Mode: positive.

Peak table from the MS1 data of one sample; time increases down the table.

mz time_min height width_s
521.788 6.35 2.8e3 3
327.123 6.35 2.7e3 5
532.619 6.36 6.0e3 2
560.409 6.36 5.9e3 4
553.313 6.36 5.7e3 4
322.632 6.36 4.8e3 3
399.251 6.36 1.8e4 3
488.583 6.36 5.0e3 2
611.250 6.36 2.8e3 7
435.810 6.36 2.8e3 4
422.322 6.37 1.0e4 3
365.138 6.37 6.5e3 3
363.247 6.37 3.3e3 3
472.360 6.37 1.7e4 4
509.287 6.37 5.9e3 3
465.262 6.37 5.5e3 4
437.199 6.37 3.5e3 5
255.140 6.37 3.4e3 5
446.333 6.37 3.0e3 4
428.333 6.38 1.5e4 4
473.265 6.38 1.0e4 4
337.273 6.38 9.1e3 5
384.307 6.38 7.2e3 4
531.264 6.38 5.7e3 3
356.279 6.38 5.2e3 4
315.181 6.38 4.6e3 4
405.470 6.38 3.7e3 2
227.127 6.38 3.5e3 5
121.064 6.38 2.7e3 4
531.269 6.38 5.8e3 3
317.210 6.39 1.5e4 4
123.040 6.39 8.6e3 8
255.945 6.39 8.0e3 6
547.236 6.39 6.6e3 4
61.008 6.39 5.9e3 41
272.933 6.39 4.7e3 2
198.941 6.39 3.5e3 6
125.087 6.39 3.3e3 6
377.210 6.39 3.3e3 4
142.977 6.39 1.9e4 6
81.522 6.39 1.9e4 8
143.997 6.39 1.0e4 6
167.012 6.39 8.6e3 6
156.042 6.39 4.9e3 8
151.035 6.39 3.3e3 6
463.262 6.39 3.2e3 2
147.037 6.39 3.0e3 3
408.287 6.39 2.9e3 3
84.960 6.40 1.9e4 6
239.966 6.40 5.2e3 5
128.019 6.40 4.4e3 7
232.927 6.40 3.8e3 6
82.014 6.40 3.4e3 10
231.910 6.40 3.1e3 4
110.008 6.40 9.2e3 7
112.978 6.40 6.8e3 7
327.252 6.40 5.1e3 3
185.114 6.40 4.1e3 6
303.231 6.40 3.5e3 3
158.961 6.40 3.5e3 7
151.035 6.40 3.3e3 6
217.104 6.40 3.2e3 3
627.536 6.40 3.1e3 4
229.139 6.41 3.2e3 6
134.117 6.41 3.2e3 7
165.046 6.41 3.1e3 7
217.107 6.41 2.9e3 7
572.371 6.42 3.2e3 3
139.018 6.42 3.0e3 8
126.989 6.42 2.9e3 6
316.231 6.42 5.4e3 3
301.075 6.43 3.4e3 6
229.142 6.43 3.1e3 4
284.333 6.43 1.9e4 3
507.296 6.43 3.8e3 4
287.610 6.43 2.7e3 3
301.610 6.44 6.8e3 3
278.604 6.44 6.2e3 4
586.237 6.44 3.9e3 2
184.987 6.44 3.5e3 6
564.259 6.44 2.7e3 2
538.227 6.44 2.7e3 3
480.705 6.44 2.1e4 2
284.330 6.44 2.0e4 3
251.642 6.44 1.2e4 2
459.246 6.44 1.2e4 3
498.231 6.44 1.1e4 3
470.384 6.44 1.0e4 3
308.294 6.44 7.9e3 4
536.229 6.44 6.3e3 3
480.817 6.44 4.5e3 1
629.312 6.45 2.1e4 5
457.203 6.45 9.9e3 2
531.284 6.45 4.2e3 2
612.320 6.45 3.5e3 5
314.642 6.45 8.1e3 6
539.276 6.45 7.6e3 2
512.315 6.45 6.8e3 3
644.260 6.45 5.6e3 5
165.991 6.45 4.5e3 3
